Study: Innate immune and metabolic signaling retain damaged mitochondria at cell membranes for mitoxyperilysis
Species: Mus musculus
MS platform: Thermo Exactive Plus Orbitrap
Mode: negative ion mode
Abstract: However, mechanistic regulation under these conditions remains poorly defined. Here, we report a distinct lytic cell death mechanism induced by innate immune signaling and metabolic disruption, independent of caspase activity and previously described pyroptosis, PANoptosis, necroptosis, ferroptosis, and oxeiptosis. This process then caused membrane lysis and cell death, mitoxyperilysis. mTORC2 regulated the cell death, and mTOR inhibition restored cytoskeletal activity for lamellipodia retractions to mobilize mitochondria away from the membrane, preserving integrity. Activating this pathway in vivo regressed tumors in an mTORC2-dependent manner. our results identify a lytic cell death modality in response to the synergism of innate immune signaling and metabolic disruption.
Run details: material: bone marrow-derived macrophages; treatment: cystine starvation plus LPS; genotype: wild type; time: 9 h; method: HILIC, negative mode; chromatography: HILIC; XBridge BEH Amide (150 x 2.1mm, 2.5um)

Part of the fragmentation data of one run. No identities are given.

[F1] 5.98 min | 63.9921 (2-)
63.992	999

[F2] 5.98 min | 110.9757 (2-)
125.517	5
110.976	999
107.327	7
101.875	5
95.952	23
95.492	6
92.150	6
80.965	10
79.957	70
76.345	7

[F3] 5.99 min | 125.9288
125.929	999
106.077	19
86.961	17
85.052	16
56.980	18
50.904	14

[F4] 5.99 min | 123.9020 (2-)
142.619	10
139.630	9
127.242	10
123.902	999
111.780	9
95.980	11
94.981	15
87.611	11
80.957	10
79.957	24

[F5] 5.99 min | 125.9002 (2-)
134.896	14
125.900	999
121.817	14
119.585	19
98.865	14
94.318	16
91.634	23
82.004	14
72.170	14
55.100	14

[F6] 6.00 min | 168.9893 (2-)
178.642	62
176.415	61
168.989	999
148.982	63
148.589	63
136.821	66
105.990	62
74.468	62
58.453	63
56.530	65

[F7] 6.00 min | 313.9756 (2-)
267.525	477
254.158	480
253.944	487
215.584	623
208.791	501
136.100	472
109.164	481
79.884	484
78.919	999
59.807	462

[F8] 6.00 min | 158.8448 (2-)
171.374	28
170.705	30
158.845	279
134.903	30
125.370	30
123.902	297
116.929	122
114.949	29
99.926	28
78.919	999

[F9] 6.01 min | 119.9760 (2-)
136.078	32
128.744	27
127.922	29
119.976	881
118.207	29
109.546	30
79.957	465
74.943	27
61.988	999
55.202	27

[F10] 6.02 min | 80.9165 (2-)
80.917	999

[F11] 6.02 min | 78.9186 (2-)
78.919	999

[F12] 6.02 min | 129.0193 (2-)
129.019	108
85.029	999

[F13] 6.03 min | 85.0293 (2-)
103.707	20
85.029	999
64.002	17
60.241	16
59.195	16
58.287	16
57.243	15
54.732	16
52.688	15
50.829	13

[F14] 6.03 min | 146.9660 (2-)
146.966	27
61.988	999

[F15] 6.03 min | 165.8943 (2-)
165.894	216
106.188	24
80.917	999
61.988	409

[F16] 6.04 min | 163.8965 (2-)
163.897	194
124.861	20
78.919	999
61.988	487

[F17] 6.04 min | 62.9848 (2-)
62.992	335
62.985	999

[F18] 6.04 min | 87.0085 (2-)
104.297	484
100.535	465
94.904	445
92.165	480
87.009	999
83.137	492
82.768	450
79.490	501
79.321	445
50.935	499

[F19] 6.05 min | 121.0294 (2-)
138.319	27
121.030	999
114.439	33
112.070	29
111.471	28
107.449	31
95.569	25
93.470	31
75.442	24
50.210	26

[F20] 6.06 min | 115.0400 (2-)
115.040	683
97.029	145
71.050	999
71.013	63
69.034	25

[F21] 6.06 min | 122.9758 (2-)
122.976	999
94.981	491
79.957	526
64.970	20

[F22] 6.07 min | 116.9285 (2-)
116.929	999
99.926	114

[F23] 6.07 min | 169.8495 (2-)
181.876	15
169.850	999
157.151	18
134.865	15
130.012	16
87.724	18
80.917	132
78.919	30
78.601	14
70.601	15

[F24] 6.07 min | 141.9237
141.924	305
111.151	21
109.934	566
99.926	999
67.069	23
64.053	21

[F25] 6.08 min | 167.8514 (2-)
188.109	23
187.622	28
170.224	24
167.852	999
160.512	25
142.247	24
140.905	26
115.393	25
89.145	24
78.919	125

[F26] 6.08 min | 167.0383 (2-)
167.039	999
165.220	38
161.511	31
116.131	31
109.476	32
108.997	34
91.632	58
80.965	33
79.957	134
75.748	32

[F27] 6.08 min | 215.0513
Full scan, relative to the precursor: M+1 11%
215.052	999
140.077	25
83.085	21
82.035	20
77.004	22
62.019	19
50.936	17

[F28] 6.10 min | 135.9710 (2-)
135.971	999
109.942	58
105.960	22
80.965	74
79.957	8

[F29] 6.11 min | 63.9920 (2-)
63.992	999

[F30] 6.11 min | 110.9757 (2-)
110.976	999
103.781	6
95.952	15
95.267	7
85.392	7
80.965	11
80.399	6
79.957	69
71.034	6
54.940	6

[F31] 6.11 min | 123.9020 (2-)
132.457	9
132.115	11
130.313	10
123.902	999
119.436	9
113.144	10
94.981	12
86.344	9
83.992	10
79.957	24

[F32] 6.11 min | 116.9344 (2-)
116.934	999
99.926	325

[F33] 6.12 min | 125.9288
125.929	999
88.956	14
57.975	22
56.980	27

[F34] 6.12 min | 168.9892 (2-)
168.990	999
125.224	67
120.865	78
117.445	71
107.189	84
102.610	79
68.701	67
64.113	74

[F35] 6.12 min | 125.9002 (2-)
127.780	15
125.900	999
117.171	14
106.488	14
97.997	21
92.028	15
89.136	13
73.983	14
60.628	12
56.980	14

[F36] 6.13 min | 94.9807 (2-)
101.528	13
94.981	999
80.663	15
79.957	322
73.365	16
70.036	13
68.049	14
65.081	13
59.521	12

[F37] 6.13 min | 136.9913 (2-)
136.992	999
128.021	37
106.610	36
106.208	32
93.035	290
79.957	319
76.656	31
76.427	32
65.862	31
62.188	31

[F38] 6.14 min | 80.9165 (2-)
80.917	999

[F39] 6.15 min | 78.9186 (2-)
78.919	999

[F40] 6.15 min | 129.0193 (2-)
129.019	115
85.029	999

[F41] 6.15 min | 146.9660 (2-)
61.988	999

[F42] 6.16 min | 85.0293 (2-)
85.029	999
80.015	13
75.006	16
58.489	13
51.162	15
50.297	12

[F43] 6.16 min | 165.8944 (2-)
165.895	266
155.592	33
142.712	32
136.088	35
136.016	44
134.320	32
91.634	34
91.632	47
80.917	999
61.988	527

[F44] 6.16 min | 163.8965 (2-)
176.108	26
163.897	173
161.698	28
137.219	24
129.543	25
127.221	25
112.881	24
78.919	999
76.874	26
61.988	407

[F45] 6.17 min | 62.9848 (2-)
62.992	327
62.985	999

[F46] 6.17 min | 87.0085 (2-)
100.268	357
94.161	448
88.799	321
87.009	999
83.320	442
75.930	373
74.366	332
59.892	323
59.593	314
54.682	322

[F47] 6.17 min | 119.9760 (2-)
119.976	951
104.289	22
97.761	20
79.957	492
79.616	20
76.184	22
76.018	25
63.740	21
61.988	999
54.153	22

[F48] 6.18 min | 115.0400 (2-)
115.040	667
97.029	132
71.050	999
71.013	41

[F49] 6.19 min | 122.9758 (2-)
122.976	999
94.981	461
79.957	490
64.970	15
59.013	13

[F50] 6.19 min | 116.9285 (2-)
116.929	999
99.926	91
73.029	9

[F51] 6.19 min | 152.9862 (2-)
169.031	22
162.442	22
152.986	954
146.668	24
120.960	999
112.812	23
79.957	326
76.970	119
64.727	22
61.988	23

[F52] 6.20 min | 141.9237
141.924	314
109.934	537
99.926	999
76.969	24
73.995	23
59.013	26

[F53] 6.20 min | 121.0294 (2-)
134.161	22
121.030	999
115.359	25
105.344	29
94.625	25
91.632	42
86.071	22
76.970	99
71.676	24
67.441	24

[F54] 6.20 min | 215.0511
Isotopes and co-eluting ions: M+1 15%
215.052	999
205.670	23
193.959	21
192.716	26
190.846	22
162.386	20
158.337	18
134.738	18
120.383	20
117.308	18

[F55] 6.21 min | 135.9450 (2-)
135.945	999
109.942	778
105.960	225
80.965	707

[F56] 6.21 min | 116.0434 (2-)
129.019	52
121.666	52
120.395	52
117.951	58
116.043	815
105.150	60
99.926	309
75.090	48
72.053	999
71.050	138

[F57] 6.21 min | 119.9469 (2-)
125.982	26
119.947	39
117.530	23
114.753	24
107.576	26
103.201	23
79.957	409
73.824	23
61.988	999
57.355	22

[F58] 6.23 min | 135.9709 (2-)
135.971	999
109.942	89
105.960	28
80.965	68
79.957	9

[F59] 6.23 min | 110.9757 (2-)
114.476	5
110.976	999
95.952	12
95.934	5
80.965	5
79.957	87

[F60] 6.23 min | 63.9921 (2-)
63.992	999
63.962	7

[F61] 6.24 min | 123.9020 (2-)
123.902	999
116.975	7
102.152	6
97.539	6
95.980	10
94.981	12
91.634	7
85.497	7
80.957	10
79.957	43

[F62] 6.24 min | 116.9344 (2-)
116.934	999
99.926	457
73.029	45

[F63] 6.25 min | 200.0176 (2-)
161.710	23
134.750	21
105.957	23
103.284	21
91.633	23
85.837	21
61.988	999

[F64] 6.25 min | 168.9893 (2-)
181.998	73
168.990	999
167.017	68
143.002	82
137.894	67
118.574	65
101.057	64
80.917	74
77.007	72
60.531	68

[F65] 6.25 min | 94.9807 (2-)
94.981	999
90.926	9
83.641	10
81.083	9
79.957	290
76.970	17
71.047	11
53.713	9
52.709	9
51.707	10

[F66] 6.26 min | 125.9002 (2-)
142.412	12
139.177	12
125.900	999
118.292	11
100.818	12
84.421	12
83.131	12
57.975	13
56.980	14
56.247	10

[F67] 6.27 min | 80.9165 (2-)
80.917	999

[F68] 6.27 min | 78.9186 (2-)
78.919	999

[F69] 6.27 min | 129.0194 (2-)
129.019	134
85.029	999

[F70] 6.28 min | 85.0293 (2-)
100.154	8
85.029	999
51.445	9

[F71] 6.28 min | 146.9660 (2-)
61.988	999

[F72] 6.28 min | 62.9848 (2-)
62.992	332
62.985	999

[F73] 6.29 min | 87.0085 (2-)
101.043	347
96.615	452
89.207	376
87.009	999
83.605	390
79.034	450
73.029	322
61.580	424
53.492	356

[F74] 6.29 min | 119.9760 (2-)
119.976	780
91.632	27
79.957	423
61.988	999

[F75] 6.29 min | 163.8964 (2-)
177.210	38
170.044	33
163.897	214
142.688	32
107.977	34
101.930	31
98.145	35
78.919	999
71.250	33
61.988	478

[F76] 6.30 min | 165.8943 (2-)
177.152	42
176.653	34
165.895	267
161.269	42
141.749	34
141.585	34
138.020	58
105.594	33
80.917	999
61.988	423

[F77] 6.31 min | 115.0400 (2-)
115.040	685
97.029	156
71.050	999
71.013	60

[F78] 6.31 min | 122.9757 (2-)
122.976	999
94.981	518
79.957	551
64.970	23

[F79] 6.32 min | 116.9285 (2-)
116.929	999
99.926	106
73.029	8
71.050	7

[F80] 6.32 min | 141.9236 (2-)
159.114	26
156.455	29
144.048	34
141.924	340
109.934	678
99.926	999
94.202	29
75.385	29
72.201	29
61.163	28

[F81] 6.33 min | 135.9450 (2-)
135.945	999
109.942	808
105.960	137
80.965	567
79.957	45

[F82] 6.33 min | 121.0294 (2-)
136.808	26
124.277	21
121.030	999
102.246	22
94.533	22
79.042	21
76.970	47
74.215	21
68.963	21
59.589	21

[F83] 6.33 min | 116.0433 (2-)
120.417	81
118.765	78
116.043	999
107.195	80
107.191	75
99.926	179
98.033	164
77.942	70
72.053	871
71.050	176

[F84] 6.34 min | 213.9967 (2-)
234.338	60
194.017	63
175.894	61
170.054	64
163.068	71
143.343	56
134.865	66
129.019	999
85.029	831
61.988	210

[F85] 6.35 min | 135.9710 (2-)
135.971	999
109.942	101
105.960	23
80.965	65
79.957	7

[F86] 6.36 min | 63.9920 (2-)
63.992	999
63.962	6

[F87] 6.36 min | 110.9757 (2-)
110.976	999
95.952	31
80.965	19
79.957	91

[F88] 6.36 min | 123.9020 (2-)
137.915	8
123.902	999
106.777	7
103.851	8
95.984	9
95.980	8
80.956	13
79.957	38
61.651	8
60.023	8

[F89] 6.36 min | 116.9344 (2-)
116.934	999
99.926	495
73.029	63

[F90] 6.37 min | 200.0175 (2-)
210.435	22
142.017	21
61.988	999

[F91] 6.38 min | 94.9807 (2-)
94.981	999
93.445	14
90.272	12
79.957	350
77.580	14
76.970	14
58.059	11
54.187	11

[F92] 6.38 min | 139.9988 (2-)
155.473	40
139.999	999
113.935	37
112.004	239
111.980	224
103.425	34
102.657	35
86.169	35
70.393	37
68.998	48

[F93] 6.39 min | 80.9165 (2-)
80.917	999

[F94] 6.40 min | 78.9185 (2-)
78.919	999

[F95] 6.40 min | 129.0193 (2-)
129.019	115
85.029	999

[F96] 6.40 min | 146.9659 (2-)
146.966	23
61.988	999

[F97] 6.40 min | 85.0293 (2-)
96.378	11
85.029	999
82.228	13
72.600	12
71.353	10
58.969	10
52.630	8

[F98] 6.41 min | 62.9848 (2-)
62.992	349
62.985	999

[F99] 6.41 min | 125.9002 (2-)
125.900	999
115.214	9
90.714	9
70.838	10
58.632	10
58.630	8
58.386	8
57.975	19
56.980	14
53.522	8

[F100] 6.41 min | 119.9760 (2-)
130.453	16
119.976	999
85.588	19
79.957	460
61.988	764
55.279	16

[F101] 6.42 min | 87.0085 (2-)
97.098	518
95.095	426
87.009	999
78.279	495
75.517	451
74.185	529
68.503	537
63.034	439
60.553	408
50.252	466

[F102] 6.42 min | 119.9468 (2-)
131.584	28
106.296	23
97.227	25
95.363	24
87.200	23
84.749	26
79.957	685
72.329	25
62.419	21
61.988	999

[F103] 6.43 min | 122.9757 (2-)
122.976	999
94.981	462
79.957	496
64.970	22
59.013	16

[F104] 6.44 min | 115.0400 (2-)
115.040	596
97.029	154
71.050	999
71.013	80

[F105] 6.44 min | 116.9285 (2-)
116.929	999
99.926	113
73.029	14

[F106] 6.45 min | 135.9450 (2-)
135.945	999
109.942	791
105.960	162
80.965	478

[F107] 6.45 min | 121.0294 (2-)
121.030	999
116.431	18
105.139	19
99.064	18
96.922	18
93.809	18
87.620	19
76.970	49
63.893	17
57.365	17

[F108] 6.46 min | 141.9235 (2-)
160.059	35
141.924	333
135.297	37
123.545	36
109.934	750
103.876	33
99.926	999
93.150	34
91.633	65
84.585	33

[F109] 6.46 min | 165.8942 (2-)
165.895	289
147.064	32
142.010	36
138.020	70
125.475	33
122.033	33
89.876	38
80.917	999
65.000	33
61.988	370

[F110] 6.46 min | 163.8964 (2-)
163.897	208
161.588	32
123.995	29
122.933	29
97.886	29
91.633	31
78.919	999
62.522	29
61.988	428
50.736	24

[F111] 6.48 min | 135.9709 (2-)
135.971	999
109.942	102
105.960	22
80.965	57

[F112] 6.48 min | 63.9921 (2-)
63.992	999

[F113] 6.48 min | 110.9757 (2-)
110.976	999
95.952	24
95.935	5
80.965	18
79.957	78

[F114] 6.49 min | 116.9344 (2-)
116.934	999
99.926	380
73.029	47

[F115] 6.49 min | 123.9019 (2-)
144.578	9
123.902	999
105.964	8
95.980	9
94.981	18
80.956	7
79.957	50
66.135	8
63.576	8
54.878	7

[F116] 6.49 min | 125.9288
125.929	999
118.927	19

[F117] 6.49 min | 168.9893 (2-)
182.559	120
168.989	999
127.367	97
125.097	127
114.591	103
96.470	98
80.321	109
78.547	104
72.766	92
72.602	99

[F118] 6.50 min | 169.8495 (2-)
169.850	999
126.002	28
125.259	23
120.510	24
90.554	22
80.917	124
78.919	36
76.882	24
72.431	22
56.032	21
